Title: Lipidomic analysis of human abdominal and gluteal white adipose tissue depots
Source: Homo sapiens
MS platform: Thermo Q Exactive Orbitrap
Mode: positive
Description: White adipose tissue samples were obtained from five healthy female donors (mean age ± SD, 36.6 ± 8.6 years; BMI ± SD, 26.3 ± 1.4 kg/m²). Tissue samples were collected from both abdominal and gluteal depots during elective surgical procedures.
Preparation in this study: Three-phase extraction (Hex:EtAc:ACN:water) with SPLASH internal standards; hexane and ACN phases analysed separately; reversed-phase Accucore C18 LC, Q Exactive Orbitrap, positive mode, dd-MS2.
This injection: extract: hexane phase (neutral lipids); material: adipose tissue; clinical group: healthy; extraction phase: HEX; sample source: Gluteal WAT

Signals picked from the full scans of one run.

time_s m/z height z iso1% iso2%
1747 335.2212 1.2e5 - - -
1747 269.1752 1.1e5 - - -
1747 448.3513 1.0e5 - - -
1747 260.9494 9.0e4 - - -
1747 291.8720 8.0e4 - - -
1750 363.3112 9.4e4 - - -
1750 336.2385 8.0e4 - - -
1753 890.7811 3.5e5 - - -
1753 918.8112 1.7e5 - - -
1753 319.2848 1.2e5 - - -
1755 272.2589 6.7e5 - - -
1755 468.8160 1.6e5 - - -
1755 921.7274 1.1e5 - - -
1755 459.3031 9.0e4 - - -
1755 550.2188 8.9e4 - - -
1758 400.8283 1.9e5 - - -
1758 329.2524 1.1e5 - - -
1758 285.2986 8.9e4 - - -
1758 446.3483 8.3e4 - - -
1761 269.2480 1.7e5 - - -
1761 381.2257 8.5e4 - - -
1761 425.1351 8.4e4 - - -
1763 255.2324 2.7e5 - - -
1763 369.8885 2.3e5 - - -
1763 376.2702 1.6e5 - - -
1763 470.3335 8.0e4 - - -
1766 284.9618 3.3e5 - - -
1769 285.2429 2.2e5 - - -
1769 279.1804 1.0e5 - - -
1771 351.2532 1.0e5 - - -
1771 845.7445 9.6e4 - - -
1771 570.4378 9.6e4 - - -
1774 464.3593 8.7e4 - - -
1777 388.2550 9.9e4 - - -
1777 619.3532 8.2e4 - - -
1777 299.2222 7.9e4 - - -
1779 327.2170 9.0e4 - - -
1782 420.3331 8.9e4 - - -
1787 518.3704 9.3e4 - - -
1790 371.1018 9.1e4 - - -
1790 310.2383 9.0e4 - - -
1790 263.1647 9.0e4 - - -
1790 598.5069 8.8e4 - - -
1792 470.8129 1.7e5 - - -
1795 556.4427 3.0e5 1 31 -
1795 275.2587 2.0e5 - - -
1795 863.7538 9.9e4 - - -
1798 924.7506 9.3e4 - - -
1798 655.3368 9.1e4 - - -
1800 496.4220 3.2e5 - - -
1800 475.3108 1.0e5 - - -
1800 917.7999 9.3e4 - - -
1800 287.2420 9.1e4 - - -
1803 293.1737 1.1e5 - - -
1803 329.2523 1.0e5 - - -
1808 325.2379 8.7e4 - - -
1811 495.8350 1.4e5 - - -
1814 553.4612 1.1e5 - - -
1816 288.9558 1.0e5 - - -
1816 317.1156 8.7e4 - - -
1822 538.8006 1.6e5 - - -
1824 257.1366 9.5e4 - - -
1824 299.2222 9.4e4 - - -
1824 303.1585 8.6e4 - - -
1827 459.3030 9.2e4 - - -
1830 612.1839 1.5e5 - - -
1830 711.5979 9.6e4 - - -
1830 497.8320 8.1e4 - - -
1832 631.8102 1.3e5 - - -
1832 328.3580 1.2e5 - - -
1832 919.8154 1.0e5 - - -
1832 867.7433 8.6e4 - - -
1835 646.3812 4.1e5 - - -
1835 722.5945 1.2e5 - - -
1835 587.5472 1.2e5 - - -
1835 305.1735 8.3e4 - - -
1838 793.7128 1.0e5 - - -
1838 497.4253 9.9e4 - - -
1838 932.7939 9.1e4 - - -
1840 606.7882 1.4e5 - - -
1840 523.4735 1.3e5 - - -
1840 507.8605 1.1e5 - - -
1840 269.1750 9.1e4 - - -
1840 303.1583 8.0e4 - - -
1843 446.3484 1.1e5 - - -
1843 596.4378 1.0e5 - - -
1843 528.9135 9.1e4 - - -
1843 260.9495 8.9e4 - - -
1848 702.5379 1.1e5 - - -
1848 917.7993 9.5e4 - - -
1848 317.1155 8.1e4 - - -
1851 286.9588 3.2e5 - - -
1851 604.7911 1.3e5 - - -
1851 489.8769 9.8e4 - - -
1851 420.9689 9.7e4 - - -
1851 556.4944 8.7e4 - - -
1851 406.9536 8.3e4 - - -
1854 283.2637 2.8e5 - - -
1854 364.3427 1.4e5 - - -
1856 455.3144 1.6e5 - - -
1856 314.2777 1.4e5 - - -
1856 558.5108 1.4e5 - - -
1856 754.6546 1.1e5 - - -
1856 598.5065 1.0e5 - - -
1856 470.3338 9.0e4 - - -
1859 659.2886 1.8e5 - - -
1859 820.7796 1.4e5 - - -
1859 469.3939 1.3e5 - - -
1859 327.2170 1.0e5 - - -
1859 751.6293 9.8e4 - - -
1859 619.3532 9.3e4 - - -
1859 337.2166 9.0e4 - - -
1859 490.3756 8.4e4 - - -
1862 521.3827 2.7e5 - - -
1862 432.3328 1.1e5 - - -
1862 363.3111 8.7e4 - - -
1864 546.8325 4.4e5 - - -
1864 442.3022 2.3e5 - - -
1864 261.0773 1.8e5 - - -
1864 283.2272 1.6e5 - - -
1864 674.7757 1.3e5 - - -
1864 644.4948 1.2e5 - - -
1864 740.7659 1.1e5 - - -
1864 845.8017 1.0e5 - - -
1864 557.4459 9.1e4 - - -
1864 876.7326 8.9e4 - - -
1864 924.7501 8.5e4 - - -
1867 685.4370 2.3e5 1 50 -
1867 672.7785 1.2e5 - - -
1867 255.1960 1.2e5 - - -
1867 954.7573 1.1e5 - - -
1867 835.7659 9.3e4 - - -
1869 342.8693 3.2e5 - - -
1869 548.8295 2.9e5 - - -
1869 611.1863 2.1e5 - - -
1869 281.2117 1.4e5 - - -
1869 450.8966 1.1e5 - - -
1869 742.7629 1.1e5 - - -
1869 891.8231 1.1e5 - - -
1869 257.1365 8.9e4 - - -
1869 258.2069 8.4e4 - - -
1872 429.2619 2.0e5 - - -
1872 536.8037 1.6e5 - - -
1872 596.4371 8.2e4 - - -
1877 381.2256 1.1e5 - - -
1880 388.2549 1.0e5 - - -
1883 493.3513 1.7e5 - - -
1883 699.7974 1.0e5 - - -
1883 420.3330 9.6e4 - - -
1885 410.8571 6.2e5 - - -
1885 760.2220 1.4e5 - - -
1885 866.7776 1.0e5 - - -
1885 432.9194 8.5e4 - - -
1888 284.9939 1.4e5 - - -
1888 329.2524 1.0e5 - - -
1888 325.2376 9.1e4 - - -
1891 469.3302 2.6e5 1 37 -
1891 363.3110 8.9e4 - - -
1893 514.8764 9.4e4 - - -
1893 310.2384 9.1e4 - - -
1893 351.2531 8.6e4 - - -
1899 507.8605 9.6e4 - - -
1899 299.1474 8.9e4 - - -
1899 532.3859 8.8e4 - - -
1901 371.1019 9.5e4 - - -
1904 569.4346 1.8e5 1 59 -
1904 429.8443 1.1e5 - - -
1904 464.9124 9.4e4 - - -
1907 412.8540 4.0e5 - - -
1907 415.2734 3.4e5 - - -
1907 430.2438 1.9e5 - - -
1909 393.2994 8.7e5 1 27 -
1909 344.8663 1.9e5 - - -
1909 268.1994 1.5e5 - - -
1909 865.7691 1.3e5 - - -
1909 421.8893 1.2e5 - - -
1909 337.2356 1.2e5 - - -
1909 420.9689 9.4e4 - - -
1909 478.1793 9.2e4 - - -
1912 385.1548 1.9e5 - - -
1912 267.1586 1.0e5 - - -
1912 459.3031 8.0e4 - - -
1915 429.2409 6.8e5 - - -
1915 616.8169 2.4e5 - - -
1915 888.7660 2.3e5 - - -
1915 740.7661 1.0e5 - - -
1917 478.8448 4.9e5 - - -
1917 425.2157 3.7e5 - - -
1917 480.8417 3.2e5 - - -
1917 349.0607 2.7e5 - - -
1917 263.1647 9.0e4 - - -
1920 857.7548 9.7e4 - - -
1920 490.3753 9.7e4 - - -
1920 325.2376 9.1e4 - - -
1920 310.2384 8.1e4 - - -
1920 352.9845 7.8e4 - - -
1923 917.8002 1.1e5 - - -
1923 826.6993 9.7e4 - - -
1923 388.2549 8.3e4 - - -
1925 348.9907 2.2e5 - - -
